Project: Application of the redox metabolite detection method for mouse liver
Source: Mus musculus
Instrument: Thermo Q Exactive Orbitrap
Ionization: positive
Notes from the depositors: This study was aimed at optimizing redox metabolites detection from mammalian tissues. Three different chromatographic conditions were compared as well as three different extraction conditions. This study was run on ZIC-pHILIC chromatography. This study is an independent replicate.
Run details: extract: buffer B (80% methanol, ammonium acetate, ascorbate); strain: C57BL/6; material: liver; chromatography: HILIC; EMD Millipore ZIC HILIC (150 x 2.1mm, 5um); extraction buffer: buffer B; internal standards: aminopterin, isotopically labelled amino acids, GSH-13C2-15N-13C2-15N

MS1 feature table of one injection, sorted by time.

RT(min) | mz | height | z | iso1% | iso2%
14.02 | 278.269 | 2.6e4 | - | - | -
14.02 | 197.154 | 2.5e4 | - | - | -
14.02 | 239.128 | 2.3e4 | - | - | -
14.02 | 138.066 | 2.2e4 | - | - | -
14.04 | 240.096 | 3.9e4 | - | - | -
14.04 | 249.067 | 3.6e4 | - | - | -
14.04 | 280.983 | 1.9e4 | - | - | -
14.07 | 169.095 | 1.4e5 | - | - | -
14.07 | 231.069 | 1.2e5 | - | - | -
14.07 | 129.102 | 9.9e4 | - | - | -
14.07 | 225.052 | 6.2e4 | - | - | -
14.07 | 714.476 | 5.7e4 | - | - | -
14.07 | 156.102 | 2.5e4 | - | - | -
14.07 | 104.107 | 2.3e4 | - | - | -
14.07 | 348.070 | 2.2e4 | - | - | -
14.07 | 231.159 | 2.0e4 | - | - | -
14.07 | 200.128 | 2.0e4 | - | - | -
14.09 | 714.642 | 8.8e4 | - | - | -
14.09 | 714.559 | 8.6e4 | - | - | -
14.09 | 266.078 | 7.6e4 | - | - | -
14.09 | 84.081 | 6.6e4 | - | - | -
14.09 | 267.113 | 6.5e4 | - | - | -
14.09 | 358.200 | 3.7e4 | - | - | -
14.09 | 493.349 | 2.9e4 | - | - | -
14.09 | 385.028 | 2.7e4 | - | - | -
14.09 | 147.107 | 2.7e4 | - | - | -
14.09 | 140.107 | 2.0e4 | - | - | -
14.12 | 292.202 | 4.9e4 | - | - | -
14.12 | 297.041 | 4.5e4 | - | - | -
14.12 | 291.024 | 3.3e4 | - | - | -
14.12 | 234.134 | 2.1e4 | - | - | -
14.14 | 137.104 | 7.1e4 | - | - | -
14.14 | 226.086 | 6.1e4 | - | - | -
14.14 | 779.699 | 4.4e4 | - | - | -
14.14 | 148.110 | 3.0e4 | - | - | -
14.14 | 337.033 | 2.8e4 | - | - | -
14.14 | 137.082 | 2.5e4 | - | - | -
14.14 | 112.076 | 1.9e4 | - | - | -
14.17 | 209.075 | 5.6e4 | - | - | -
14.17 | 331.016 | 4.2e4 | - | - | -
14.17 | 265.045 | 3.4e4 | - | - | -
14.17 | 363.046 | 2.9e4 | - | - | -
14.17 | 244.097 | 2.7e4 | - | - | -
14.17 | 207.051 | 2.1e4 | - | - | -
14.17 | 218.186 | 2.1e4 | - | - | -
14.17 | 177.102 | 2.0e4 | - | - | -
14.17 | 277.180 | 2.0e4 | - | - | -
14.17 | 136.076 | 1.9e4 | - | - | -
14.19 | 155.127 | 1.6e5 | - | - | -
14.19 | 415.211 | 3.4e4 | - | - | -
14.19 | 350.326 | 3.2e4 | - | - | -
14.19 | 250.051 | 2.9e4 | - | - | -
14.19 | 251.135 | 2.8e4 | - | - | -
14.19 | 312.167 | 2.7e4 | - | - | -
14.19 | 230.140 | 2.7e4 | - | - | -
14.19 | 223.096 | 2.5e4 | - | - | -
14.19 | 488.300 | 2.4e4 | - | - | -
14.19 | 168.113 | 2.2e4 | - | - | -
14.19 | 317.149 | 2.2e4 | - | - | -
14.19 | 124.076 | 2.2e4 | - | - | -
14.19 | 96.044 | 2.1e4 | - | - | -
14.19 | 759.220 | 2.1e4 | - | - | -
14.22 | 714.809 | 6.5e4 | - | - | -
14.22 | 173.165 | 3.9e4 | - | - | -
14.22 | 171.959 | 2.2e4 | - | - | -
14.22 | 122.096 | 2.0e4 | - | - | -
14.22 | 151.075 | 2.0e4 | - | - | -
14.22 | 405.299 | 2.0e4 | - | - | -
14.24 | 177.113 | 2.8e4 | - | - | -
14.24 | 188.129 | 2.5e4 | - | - | -
14.24 | 121.076 | 2.0e4 | - | - | -
14.24 | 166.086 | 1.9e4 | - | - | -
14.24 | 141.102 | 1.9e4 | - | - | -
14.27 | 535.265 | 2.8e4 | - | - | -
14.27 | 161.092 | 2.7e4 | - | - | -
14.27 | 247.178 | 2.4e4 | - | - | -
14.27 | 201.087 | 2.2e4 | - | - | -
14.29 | 476.394 | 2.8e4 | - | - | -
14.29 | 779.425 | 2.8e4 | - | - | -
14.29 | 261.121 | 2.4e4 | - | - | -
14.29 | 115.075 | 2.4e4 | - | - | -
14.29 | 476.198 | 1.9e4 | - | - | -
14.32 | 659.826 | 3.0e4 | - | - | -
14.32 | 170.925 | 2.8e4 | - | - | -
14.32 | 221.074 | 1.9e4 | - | - | -
14.34 | 268.163 | 3.1e4 | - | - | -
14.34 | 140.082 | 3.0e4 | - | - | -
14.34 | 424.363 | 2.6e4 | - | - | -
14.34 | 238.898 | 2.5e4 | - | - | -
14.34 | 137.046 | 2.2e4 | - | - | -
14.34 | 203.223 | 2.0e4 | - | - | -
14.34 | 100.039 | 2.0e4 | - | - | -
14.34 | 348.070 | 1.8e4 | - | - | -
14.37 | 550.217 | 3.0e4 | - | - | -
14.37 | 244.933 | 2.9e4 | - | - | -
14.37 | 362.211 | 2.4e4 | - | - | -
14.37 | 278.269 | 2.2e4 | - | - | -
14.39 | 74.097 | 4.9e4 | - | - | -
14.39 | 526.431 | 3.0e4 | - | - | -
14.39 | 211.169 | 2.9e4 | - | - | -
14.39 | 116.002 | 2.6e4 | - | - | -
14.39 | 251.070 | 2.4e4 | - | - | -
14.39 | 172.141 | 1.9e4 | - | - | -
14.42 | 139.018 | 1.8e5 | - | - | -
14.42 | 98.984 | 4.6e4 | - | - | -
14.42 | 247.227 | 2.1e4 | - | - | -
14.42 | 212.165 | 2.1e4 | - | - | -
14.44 | 162.929 | 1.1e5 | - | - | -
14.44 | 274.910 | 4.3e4 | - | - | -
14.44 | 125.038 | 2.7e4 | - | - | -
14.44 | 113.071 | 2.4e4 | - | - | -
14.44 | 415.042 | 2.3e4 | - | - | -
14.44 | 157.086 | 1.9e4 | - | - | -
14.47 | 255.097 | 9.4e4 | - | - | -
14.47 | 140.959 | 2.8e4 | - | - | -
14.47 | 234.149 | 2.6e4 | - | - | -
14.47 | 759.221 | 2.2e4 | - | - | -
14.47 | 226.904 | 2.1e4 | - | - | -
14.49 | 145.170 | 3.0e4 | - | - | -
14.49 | 445.120 | 2.4e4 | - | - | -
14.49 | 570.456 | 2.3e4 | - | - | -
14.49 | 189.149 | 2.3e4 | - | - | -
14.49 | 179.128 | 2.0e4 | - | - | -
14.49 | 254.175 | 2.0e4 | - | - | -
14.49 | 182.024 | 2.0e4 | - | - | -
14.49 | 183.138 | 1.9e4 | - | - | -
14.52 | 130.933 | 4.3e4 | - | - | -
14.52 | 138.074 | 3.6e4 | - | - | -
14.52 | 74.099 | 3.1e4 | - | - | -
14.52 | 244.191 | 2.8e4 | - | - | -
14.52 | 185.154 | 2.6e4 | - | - | -
14.52 | 226.097 | 2.6e4 | - | - | -
14.52 | 164.136 | 2.4e4 | - | - | -
14.54 | 408.272 | 2.7e4 | - | - | -
14.54 | 580.322 | 2.6e4 | - | - | -
14.54 | 231.159 | 2.3e4 | - | - | -
14.54 | 153.102 | 2.0e4 | - | - | -
14.54 | 87.092 | 2.0e4 | - | - | -
14.54 | 326.147 | 2.0e4 | - | - | -
14.57 | 448.290 | 3.2e4 | - | - | -
14.57 | 357.283 | 2.9e4 | - | - | -
14.57 | 685.202 | 2.5e4 | - | - | -
14.57 | 239.102 | 2.4e4 | - | - | -
14.57 | 449.367 | 2.1e4 | - | - | -
14.57 | 213.185 | 2.0e4 | - | - | -
14.59 | 465.376 | 2.5e4 | - | - | -
14.59 | 488.301 | 2.5e4 | - | - | -
14.59 | 314.147 | 2.4e4 | - | - | -
14.59 | 136.087 | 2.3e4 | - | - | -
14.59 | 437.345 | 2.3e4 | - | - | -
14.59 | 305.268 | 2.2e4 | - | - | -
14.59 | 400.254 | 2.0e4 | - | - | -
14.59 | 221.074 | 2.0e4 | - | - | -
14.62 | 124.059 | 3.5e4 | - | - | -
14.62 | 195.974 | 3.0e4 | - | - | -
14.62 | 251.047 | 2.7e4 | - | - | -
14.62 | 394.352 | 2.3e4 | - | - | -
14.64 | 218.186 | 2.8e4 | - | - | -
14.64 | 180.102 | 1.9e4 | - | - | -
14.64 | 232.154 | 1.9e4 | - | - | -
14.67 | 140.118 | 2.6e4 | - | - | -
14.67 | 113.071 | 2.1e4 | - | - | -
14.67 | 137.096 | 2.0e4 | - | - | -
14.67 | 75.094 | 2.0e4 | - | - | -
14.69 | 194.154 | 2.0e4 | - | - | -
14.69 | 422.865 | 2.0e4 | - | - | -
14.72 | 319.150 | 5.5e4 | - | - | -
14.72 | 147.076 | 3.8e4 | - | - | -
14.72 | 202.069 | 3.6e4 | - | - | -
14.72 | 137.046 | 2.6e4 | - | - | -
14.72 | 188.129 | 2.5e4 | - | - | -
14.72 | 221.138 | 2.0e4 | - | - | -
14.72 | 128.082 | 2.0e4 | - | - | -
14.72 | 760.218 | 1.9e4 | - | - | -
14.75 | 139.018 | 1.7e5 | - | - | -
14.75 | 280.162 | 3.1e4 | - | - | -
14.75 | 96.044 | 2.5e4 | - | - | -
14.75 | 136.076 | 2.1e4 | - | - | -
14.77 | 184.124 | 6.9e4 | - | - | -
14.77 | 157.029 | 2.4e4 | - | - | -
14.77 | 153.132 | 2.1e4 | - | - | -
14.77 | 448.349 | 2.1e4 | - | - | -
14.77 | 380.337 | 2.0e4 | - | - | -
14.77 | 686.200 | 2.0e4 | - | - | -
14.77 | 195.138 | 1.9e4 | - | - | -
14.77 | 87.044 | 1.9e4 | - | - | -
14.80 | 218.895 | 3.9e4 | - | - | -
14.80 | 124.041 | 2.4e4 | - | - | -
14.80 | 435.300 | 2.3e4 | - | - | -
14.82 | 444.332 | 2.6e4 | - | - | -
14.82 | 115.075 | 2.5e4 | - | - | -
14.82 | 183.138 | 2.1e4 | - | - | -
14.85 | 526.431 | 3.2e4 | - | - | -
14.85 | 317.149 | 2.3e4 | - | - | -
14.85 | 104.107 | 2.3e4 | - | - | -
14.85 | 191.128 | 2.2e4 | - | - | -
14.85 | 247.227 | 2.2e4 | - | - | -
14.85 | 227.200 | 1.9e4 | - | - | -
14.85 | 140.107 | 1.9e4 | - | - | -
14.87 | 139.018 | 1.8e5 | - | - | -
14.87 | 260.912 | 2.8e4 | - | - | -
14.87 | 184.130 | 2.1e4 | - | - | -
14.90 | 212.986 | 3.0e4 | - | - | -
14.90 | 234.149 | 2.2e4 | - | - | -
14.92 | 137.096 | 1.9e4 | - | - | -
14.92 | 226.904 | 1.9e4 | - | - | -
14.92 | 294.206 | 1.8e4 | - | - | -
14.95 | 98.984 | 5.0e4 | - | - | -
14.95 | 322.295 | 3.3e4 | - | - | -
14.95 | 374.857 | 2.7e4 | - | - | -
14.95 | 121.101 | 2.4e4 | - | - | -
14.95 | 131.086 | 2.4e4 | - | - | -
14.95 | 125.037 | 2.3e4 | - | - | -
14.95 | 84.044 | 2.2e4 | - | - | -
14.97 | 576.410 | 5.6e4 | - | - | -
14.97 | 100.024 | 2.6e4 | - | - | -
14.97 | 193.002 | 2.0e4 | - | - | -
15.00 | 167.154 | 2.2e4 | - | - | -
15.00 | 196.126 | 2.0e4 | - | - | -
15.00 | 133.101 | 2.0e4 | - | - | -
15.00 | 614.482 | 1.8e4 | - | - | -
15.02 | 445.120 | 1.9e4 | - | - | -
15.05 | 460.269 | 1.9e4 | - | - | -
15.07 | 157.086 | 2.7e4 | - | - | -
15.07 | 212.165 | 2.6e4 | - | - | -
15.07 | 200.201 | 1.9e4 | - | - | -
15.10 | 141.102 | 1.9e4 | - | - | -
15.10 | 184.133 | 1.9e4 | - | - | -
15.12 | 482.405 | 3.4e4 | - | - | -
15.12 | 570.457 | 2.1e4 | - | - | -
15.12 | 360.362 | 1.9e4 | - | - | -
15.15 | 139.018 | 1.6e5 | - | - | -
15.15 | 74.099 | 2.5e4 | - | - | -
15.15 | 468.389 | 2.3e4 | - | - | -
15.15 | 158.165 | 2.1e4 | - | - | -
15.15 | 124.076 | 2.0e4 | - | - | -
15.17 | 122.096 | 2.3e4 | - | - | -
15.17 | 182.024 | 2.0e4 | - | - | -
15.20 | 327.253 | 2.0e4 | - | - | -
15.20 | 201.160 | 2.0e4 | - | - | -
15.22 | 190.050 | 3.1e4 | - | - | -
15.22 | 194.154 | 2.2e4 | - | - | -
15.22 | 235.154 | 2.2e4 | - | - | -
15.25 | 98.984 | 4.9e4 | - | - | -
15.25 | 191.128 | 2.9e4 | - | - | -
15.25 | 314.147 | 2.1e4 | - | - | -
15.25 | 309.227 | 2.0e4 | - | - | -
15.30 | 171.959 | 2.6e4 | - | - | -
15.30 | 220.925 | 2.3e4 | - | - | -
15.30 | 189.149 | 2.0e4 | - | - | -
15.30 | 394.352 | 1.9e4 | - | - | -
15.32 | 139.018 | 1.6e5 | - | - | -
15.32 | 153.102 | 1.9e4 | - | - | -
15.35 | 189.135 | 5.1e4 | - | - | -
15.37 | 213.185 | 2.8e4 | - | - | -
15.37 | 154.134 | 2.5e4 | - | - | -
15.37 | 612.181 | 2.2e4 | - | - | -
15.40 | 215.164 | 2.3e4 | - | - | -
15.45 | 180.102 | 2.3e4 | - | - | -
15.45 | 179.128 | 2.1e4 | - | - | -
15.45 | 155.082 | 1.8e4 | - | - | -
15.47 | 182.165 | 2.6e4 | - | - | -
15.47 | 125.038 | 2.3e4 | - | - | -
15.47 | 138.066 | 2.1e4 | - | - | -
15.50 | 217.107 | 2.7e4 | - | - | -
15.50 | 156.102 | 2.0e4 | - | - | -
15.52 | 132.077 | 2.4e4 | - | - | -
15.52 | 108.044 | 2.3e4 | - | - | -
15.52 | 227.201 | 2.1e4 | - | - | -
15.52 | 437.345 | 2.1e4 | - | - | -
15.55 | 323.145 | 3.1e4 | - | - | -
15.55 | 106.086 | 2.6e4 | - | - | -
15.55 | 235.154 | 2.3e4 | - | - | -
15.55 | 262.165 | 1.9e4 | - | - | -
15.57 | 223.096 | 2.8e4 | - | - | -
15.57 | 152.082 | 2.2e4 | - | - | -
15.57 | 394.352 | 2.0e4 | - | - | -
15.57 | 405.300 | 2.0e4 | - | - | -
15.60 | 139.018 | 1.6e5 | - | - | -
15.60 | 231.159 | 2.8e4 | - | - | -
15.60 | 409.183 | 2.7e4 | - | - | -
15.60 | 258.110 | 2.4e4 | - | - | -
15.60 | 445.120 | 2.2e4 | - | - | -
15.60 | 278.269 | 2.1e4 | - | - | -
15.60 | 760.220 | 1.9e4 | - | - | -
15.60 | 210.197 | 1.9e4 | - | - | -
15.63 | 125.038 | 2.6e4 | - | - | -
15.63 | 141.139 | 2.0e4 | - | - | -
15.63 | 247.227 | 2.0e4 | - | - | -
15.68 | 196.967 | 2.6e4 | - | - | -
15.68 | 104.107 | 2.4e4 | - | - | -
15.68 | 89.071 | 2.4e4 | - | - | -
15.68 | 201.087 | 2.2e4 | - | - | -
15.68 | 84.044 | 2.1e4 | - | - | -
15.68 | 151.075 | 2.0e4 | - | - | -
15.70 | 435.300 | 2.4e4 | - | - | -
15.73 | 218.984 | 2.3e4 | - | - | -
15.73 | 238.898 | 2.2e4 | - | - | -
15.75 | 114.055 | 2.2e4 | - | - | -
15.75 | 375.902 | 2.1e4 | - | - | -
15.78 | 118.065 | 2.4e4 | - | - | -
15.78 | 488.300 | 2.4e4 | - | - | -
15.78 | 140.118 | 2.1e4 | - | - | -
15.78 | 75.094 | 1.9e4 | - | - | -
15.80 | 220.133 | 3.2e4 | - | - | -
15.80 | 137.082 | 2.8e4 | - | - | -
15.80 | 231.159 | 2.3e4 | - | - | -
15.80 | 123.092 | 1.9e4 | - | - | -
15.80 | 340.882 | 1.9e4 | - | - | -
15.83 | 139.018 | 1.6e5 | - | - | -
15.83 | 570.457 | 2.0e4 | - | - | -
15.83 | 437.345 | 2.0e4 | - | - | -
15.88 | 364.121 | 6.0e4 | - | - | -
15.88 | 132.077 | 2.7e4 | - | - | -
15.88 | 139.087 | 2.5e4 | - | - | -
15.88 | 128.082 | 2.4e4 | - | - | -
15.88 | 234.134 | 2.2e4 | - | - | -
15.88 | 277.179 | 2.2e4 | - | - | -
15.88 | 317.149 | 2.2e4 | - | - | -
15.88 | 137.096 | 2.1e4 | - | - | -
15.88 | 221.138 | 2.1e4 | - | - | -
15.88 | 129.102 | 1.9e4 | - | - | -
15.90 | 74.097 | 4.5e4 | - | - | -
15.93 | 251.070 | 2.5e4 | - | - | -
15.93 | 125.038 | 2.4e4 | - | - | -
15.93 | 759.220 | 2.2e4 | - | - | -
15.95 | 167.154 | 2.8e4 | - | - | -
15.98 | 405.300 | 2.5e4 | - | - | -
16.03 | 164.107 | 2.1e4 | - | - | -
16.05 | 125.037 | 1.9e4 | - | - | -
16.08 | 139.018 | 1.5e5 | - | - | -
16.08 | 126.066 | 3.0e4 | - | - | -
16.08 | 224.084 | 3.0e4 | - | - | -
16.08 | 261.946 | 2.0e4 | - | - | -
16.10 | 162.113 | 8.7e4 | - | - | -
16.10 | 319.150 | 7.1e4 | - | - | -
16.10 | 147.077 | 3.5e4 | - | - | -
16.10 | 165.113 | 3.3e4 | - | - | -
16.10 | 173.092 | 3.2e4 | - | - | -
16.10 | 357.283 | 2.9e4 | - | - | -
16.10 | 117.139 | 2.8e4 | - | - | -
16.10 | 154.098 | 2.7e4 | - | - | -
16.10 | 452.881 | 2.6e4 | - | - | -
16.10 | 168.113 | 2.5e4 | - | - | -
16.10 | 350.326 | 2.3e4 | - | - | -
16.10 | 156.991 | 2.2e4 | - | - | -
16.10 | 156.113 | 2.0e4 | - | - | -
16.13 | 580.322 | 3.5e4 | - | - | -
16.13 | 186.185 | 2.8e4 | - | - | -
16.13 | 231.159 | 2.3e4 | - | - | -
16.13 | 221.074 | 2.2e4 | - | - | -
16.13 | 239.103 | 2.1e4 | - | - | -
16.13 | 476.394 | 2.0e4 | - | - | -
16.13 | 512.415 | 1.9e4 | - | - | -
16.13 | 150.091 | 1.9e4 | - | - | -
16.15 | 612.181 | 2.5e4 | - | - | -
16.18 | 115.075 | 2.1e4 | - | - | -
16.18 | 189.149 | 2.0e4 | - | - | -
16.18 | 127.050 | 2.0e4 | - | - | -
16.20 | 708.488 | 2.3e4 | - | - | -
16.23 | 120.102 | 4.2e4 | - | - | -
16.23 | 141.139 | 3.2e4 | - | - | -
16.23 | 285.200 | 2.4e4 | - | - | -
16.23 | 449.366 | 2.4e4 | - | - | -
16.23 | 302.869 | 2.3e4 | - | - | -
16.23 | 141.102 | 2.2e4 | - | - | -
16.23 | 465.376 | 2.2e4 | - | - | -
16.23 | 415.211 | 2.1e4 | - | - | -
16.23 | 539.163 | 1.9e4 | - | - | -
16.25 | 126.055 | 7.3e4 | - | - | -
16.25 | 132.077 | 4.1e4 | - | - | -
16.25 | 250.051 | 2.4e4 | - | - | -
16.25 | 380.337 | 2.4e4 | - | - | -
16.25 | 156.102 | 2.4e4 | - | - | -
16.25 | 100.039 | 2.2e4 | - | - | -
16.25 | 98.071 | 2.2e4 | - | - | -
16.25 | 133.101 | 2.1e4 | - | - | -
16.25 | 166.065 | 2.0e4 | - | - | -
16.25 | 118.065 | 2.0e4 | - | - | -
16.25 | 221.139 | 1.9e4 | - | - | -
16.25 | 294.122 | 1.9e4 | - | - | -
16.28 | 139.018 | 1.6e5 | - | - | -
16.28 | 220.920 | 3.1e4 | - | - | -
16.28 | 153.132 | 2.1e4 | - | - | -
16.28 | 129.066 | 1.9e4 | - | - | -
16.30 | 157.086 | 2.5e4 | - | - | -
16.30 | 122.096 | 2.1e4 | - | - | -
16.30 | 686.200 | 1.9e4 | - | - | -
16.33 | 177.113 | 2.3e4 | - | - | -
16.40 | 278.269 | 2.1e4 | - | - | -
16.40 | 121.101 | 1.9e4 | - | - | -
16.43 | 166.086 | 2.0e4 | - | - | -
16.43 | 154.098 | 2.0e4 | - | - | -
16.46 | 139.018 | 1.4e5 | - | - | -
16.46 | 167.045 | 1.8e4 | - | - | -
16.48 | 163.079 | 2.8e4 | - | - | -
16.48 | 146.081 | 2.1e4 | - | - | -
16.48 | 155.082 | 2.0e4 | - | - | -
16.48 | 224.186 | 2.0e4 | - | - | -
16.51 | 125.037 | 2.1e4 | - | - | -
